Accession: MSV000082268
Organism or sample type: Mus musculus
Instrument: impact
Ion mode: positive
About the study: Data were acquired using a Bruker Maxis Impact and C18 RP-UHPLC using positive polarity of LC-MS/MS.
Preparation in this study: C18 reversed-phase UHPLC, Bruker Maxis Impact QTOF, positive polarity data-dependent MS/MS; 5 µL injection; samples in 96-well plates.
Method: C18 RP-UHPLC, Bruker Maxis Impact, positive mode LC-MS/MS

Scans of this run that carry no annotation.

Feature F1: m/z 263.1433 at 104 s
m_z=84.044; y=5
m_z=103.055; y=8
m_z=118.066; y=5
m_z=120.081; y=100
m_z=129.099; y=5
m_z=132.084; y=6
m_z=144.070; y=5
m_z=146.060; y=16
m_z=147.064; y=8
m_z=159.093; y=5
m_z=188.072; y=26

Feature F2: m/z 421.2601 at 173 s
m_z=119.048; y=5
m_z=132.102; y=7
m_z=136.075; y=100
m_z=137.079; y=6
m_z=147.044; y=7
m_z=181.097; y=25
m_z=197.128; y=9
m_z=202.086; y=5
m_z=242.150; y=17
m_z=243.134; y=10
m_z=258.077; y=4
m_z=292.128; y=4

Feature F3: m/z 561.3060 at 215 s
m_z=86.097; y=13
m_z=129.102; y=5
m_z=130.064; y=5
m_z=131.116; y=11
m_z=136.075; y=6
m_z=146.060; y=12
m_z=159.090; y=20
m_z=173.129; y=4
m_z=188.069; y=100
m_z=189.073; y=12
m_z=205.096; y=31
m_z=214.153; y=5
m_z=225.121; y=6
m_z=239.149; y=6
m_z=242.149; y=17
m_z=497.317; y=7

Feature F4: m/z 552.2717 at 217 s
m_z=86.096; y=9
m_z=119.049; y=7
m_z=120.081; y=12
m_z=129.103; y=14
m_z=136.075; y=100
m_z=137.078; y=8
m_z=165.054; y=11
m_z=180.101; y=6
m_z=182.081; y=10
m_z=183.148; y=28
m_z=211.145; y=13
m_z=230.111; y=5
m_z=268.165; y=18
m_z=292.126; y=9
m_z=293.113; y=14
m_z=299.138; y=49
m_z=300.141; y=11
m_z=327.133; y=27
m_z=328.136; y=7
m_z=351.202; y=15
m_z=369.215; y=6
m_z=426.200; y=5

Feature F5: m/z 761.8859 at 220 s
m_z=86.097; y=16
m_z=129.101; y=34
m_z=169.132; y=10
m_z=199.106; y=13
m_z=203.101; y=12
m_z=213.087; y=22
m_z=217.133; y=16
m_z=227.102; y=29
m_z=228.135; y=11
m_z=229.116; y=11
m_z=231.096; y=17
m_z=245.126; y=12
m_z=268.165; y=10
m_z=326.168; y=18
m_z=344.179; y=100
m_z=345.183; y=29
m_z=381.210; y=18
m_z=491.247; y=13
m_z=588.299; y=22
m_z=589.303; y=15
m_z=758.403; y=10
m_z=759.397; y=12

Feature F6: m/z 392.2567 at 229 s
m_z=86.097; y=15
m_z=120.081; y=100
m_z=121.084; y=10
m_z=233.166; y=16
m_z=245.187; y=5

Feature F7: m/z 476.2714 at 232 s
m_z=86.097; y=6
m_z=110.070; y=5
m_z=120.081; y=14
m_z=129.104; y=8
m_z=136.076; y=5
m_z=179.096; y=7
m_z=180.103; y=11
m_z=294.098; y=5
m_z=336.108; y=7
m_z=354.119; y=100
m_z=355.123; y=11

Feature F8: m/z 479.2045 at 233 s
m_z=120.081; y=7
m_z=179.094; y=6
m_z=180.102; y=40
m_z=294.100; y=5
m_z=336.109; y=8
m_z=354.119; y=100
m_z=355.123; y=20
m_z=356.126; y=5

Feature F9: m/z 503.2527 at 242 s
m_z=107.048; y=6
m_z=126.022; y=9
m_z=138.091; y=20
m_z=159.116; y=6
m_z=171.115; y=11
m_z=199.148; y=6
m_z=213.126; y=10
m_z=213.164; y=7
m_z=215.143; y=6
m_z=260.127; y=15
m_z=272.127; y=100
m_z=273.130; y=20
m_z=279.209; y=10
m_z=281.225; y=51
m_z=282.228; y=14
m_z=305.226; y=8
m_z=323.234; y=58
m_z=324.238; y=17
m_z=366.169; y=20
m_z=367.173; y=6
m_z=448.249; y=55
m_z=449.254; y=16

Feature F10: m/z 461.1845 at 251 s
m_z=162.089; y=10
m_z=166.084; y=10
m_z=188.067; y=10
m_z=206.078; y=23
m_z=242.078; y=5
m_z=258.070; y=4
m_z=276.084; y=7
m_z=286.068; y=9
m_z=304.076; y=61
m_z=305.082; y=11
m_z=322.088; y=93
m_z=323.091; y=17
m_z=336.103; y=100
m_z=337.107; y=19

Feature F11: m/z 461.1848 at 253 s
m_z=110.070; y=10
m_z=129.097; y=9
m_z=133.085; y=7
m_z=155.087; y=5
m_z=162.090; y=12
m_z=166.083; y=8
m_z=171.116; y=6
m_z=206.078; y=27
m_z=207.084; y=7
m_z=229.150; y=12
m_z=248.091; y=5
m_z=276.081; y=8
m_z=286.062; y=8
m_z=304.078; y=57
m_z=305.083; y=7
m_z=308.086; y=5
m_z=322.087; y=100
m_z=323.091; y=16
m_z=336.103; y=99
m_z=337.106; y=23
m_z=365.183; y=15
m_z=366.187; y=6

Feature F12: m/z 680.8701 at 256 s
m_z=70.065; y=6
m_z=110.071; y=11
m_z=171.073; y=5
m_z=183.148; y=6
m_z=189.086; y=6
m_z=217.080; y=19
m_z=229.153; y=100
m_z=230.155; y=12
m_z=251.147; y=7
m_z=316.147; y=6
m_z=494.232; y=5
m_z=559.230; y=6
m_z=607.318; y=4
m_z=672.314; y=5

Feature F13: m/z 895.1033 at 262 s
m_z=136.075; y=58
m_z=169.133; y=30
m_z=181.095; y=52
m_z=183.149; y=23
m_z=197.127; y=24
m_z=211.142; y=27
m_z=275.101; y=31
m_z=292.125; y=95
m_z=293.131; y=24
m_z=342.236; y=30
m_z=392.187; y=27
m_z=421.168; y=64
m_z=422.174; y=22
m_z=617.288; y=20
m_z=640.365; y=28
m_z=681.413; y=21
m_z=681.911; y=26
m_z=730.369; y=20
m_z=891.495; y=49
m_z=891.992; y=100
m_z=892.492; y=64
m_z=893.001; y=23

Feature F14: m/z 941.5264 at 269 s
m_z=136.074; y=57
m_z=169.132; y=18
m_z=181.096; y=32
m_z=197.127; y=23
m_z=211.143; y=19
m_z=231.169; y=21
m_z=258.106; y=14
m_z=264.133; y=11
m_z=275.100; y=15
m_z=292.127; y=100
m_z=293.128; y=19
m_z=310.210; y=13
m_z=421.168; y=73
m_z=422.171; y=15
m_z=441.303; y=31
m_z=617.285; y=15
m_z=730.370; y=23
m_z=730.946; y=20
m_z=731.449; y=19
m_z=826.444; y=16
m_z=882.482; y=13
m_z=941.527; y=73

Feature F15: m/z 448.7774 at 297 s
m_z=121.101; y=6
m_z=135.115; y=8
m_z=145.100; y=5
m_z=147.113; y=6
m_z=159.116; y=9
m_z=175.146; y=5
m_z=177.125; y=5
m_z=337.251; y=6
m_z=355.262; y=22
m_z=356.261; y=7
m_z=419.258; y=4
m_z=429.227; y=27
m_z=430.227; y=5
m_z=446.279; y=8
m_z=447.237; y=100

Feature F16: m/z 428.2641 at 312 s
m_z=133.100; y=4
m_z=145.100; y=4
m_z=147.115; y=7
m_z=159.116; y=6
m_z=161.131; y=5
m_z=199.145; y=5
m_z=213.162; y=7
m_z=245.151; y=7
m_z=247.166; y=7
m_z=261.182; y=5
m_z=337.251; y=5
m_z=355.260; y=100
m_z=356.262; y=23
m_z=373.271; y=18
m_z=374.274; y=5
m_z=411.215; y=9

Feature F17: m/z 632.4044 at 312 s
m_z=337.251; y=4
m_z=355.260; y=100
m_z=356.263; y=30
m_z=373.270; y=25
m_z=374.274; y=6
m_z=447.238; y=20
m_z=448.242; y=6
m_z=465.248; y=53
m_z=466.249; y=16
m_z=483.260; y=11

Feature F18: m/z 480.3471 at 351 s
m_z=81.069; y=4
m_z=123.115; y=5
m_z=149.094; y=100
m_z=150.097; y=12
m_z=175.112; y=14
m_z=189.126; y=53
m_z=190.129; y=10
m_z=203.144; y=10
m_z=206.103; y=5
m_z=427.350; y=8
m_z=462.335; y=8

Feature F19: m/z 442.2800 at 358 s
m_z=145.101; y=6
m_z=147.116; y=5
m_z=149.094; y=6
m_z=159.115; y=6
m_z=199.146; y=8
m_z=213.162; y=9
m_z=222.124; y=6
m_z=227.139; y=7
m_z=227.178; y=8
m_z=231.132; y=7
m_z=240.135; y=5
m_z=299.255; y=6
m_z=319.241; y=6
m_z=337.249; y=9
m_z=369.275; y=100
m_z=370.279; y=24
m_z=387.286; y=13
m_z=411.221; y=5
m_z=424.267; y=5
m_z=429.226; y=9
m_z=433.276; y=7
m_z=442.280; y=10

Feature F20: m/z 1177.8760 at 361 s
m_z=339.266; y=5
m_z=357.276; y=100
m_z=358.279; y=26
m_z=375.286; y=15
m_z=785.585; y=9
m_z=786.589; y=5

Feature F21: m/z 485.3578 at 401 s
m_z=419.174; y=3
m_z=482.290; y=3
m_z=483.305; y=3
m_z=483.341; y=2
m_z=485.356; y=100

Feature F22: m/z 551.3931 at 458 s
m_z=95.085; y=5
m_z=109.101; y=4
m_z=131.000; y=15
m_z=149.011; y=23
m_z=167.022; y=13
m_z=197.119; y=35
m_z=206.123; y=28
m_z=243.142; y=17
m_z=263.236; y=9
m_z=319.192; y=15
m_z=337.203; y=80
m_z=337.273; y=7
m_z=338.205; y=15
m_z=355.213; y=11
m_z=374.256; y=100
m_z=374.757; y=54
m_z=375.258; y=14
m_z=393.229; y=7

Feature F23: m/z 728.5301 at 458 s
m_z=197.118; y=7
m_z=206.124; y=6
m_z=243.142; y=6
m_z=337.203; y=8
m_z=374.256; y=82
m_z=374.758; y=44
m_z=375.259; y=13
m_z=377.264; y=100
m_z=378.268; y=16

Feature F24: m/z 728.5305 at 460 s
m_z=197.120; y=5
m_z=206.122; y=5
m_z=337.204; y=8
m_z=374.256; y=21
m_z=374.302; y=24
m_z=374.757; y=10
m_z=375.258; y=6
m_z=375.305; y=4
m_z=377.264; y=100
m_z=378.267; y=16

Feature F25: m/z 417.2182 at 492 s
m_z=98.974; y=7
m_z=116.985; y=5
m_z=325.214; y=100
m_z=326.219; y=21
m_z=327.219; y=5

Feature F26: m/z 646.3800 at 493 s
m_z=161.058; y=20
m_z=175.111; y=8
m_z=217.121; y=79
m_z=218.125; y=8
m_z=261.147; y=39
m_z=262.151; y=6
m_z=269.153; y=5
m_z=325.214; y=100
m_z=326.219; y=22
m_z=327.221; y=7

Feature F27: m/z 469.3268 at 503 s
m_z=187.036; y=100
m_z=188.039; y=17
m_z=205.046; y=8
m_z=469.329; y=22

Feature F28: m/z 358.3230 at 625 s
m_z=115.963; y=5
m_z=161.096; y=7
m_z=203.142; y=12
m_z=204.146; y=6
m_z=205.160; y=5
m_z=217.158; y=6
m_z=219.174; y=100
m_z=220.178; y=21
m_z=245.191; y=5
m_z=273.223; y=14
m_z=343.299; y=13
m_z=344.304; y=4
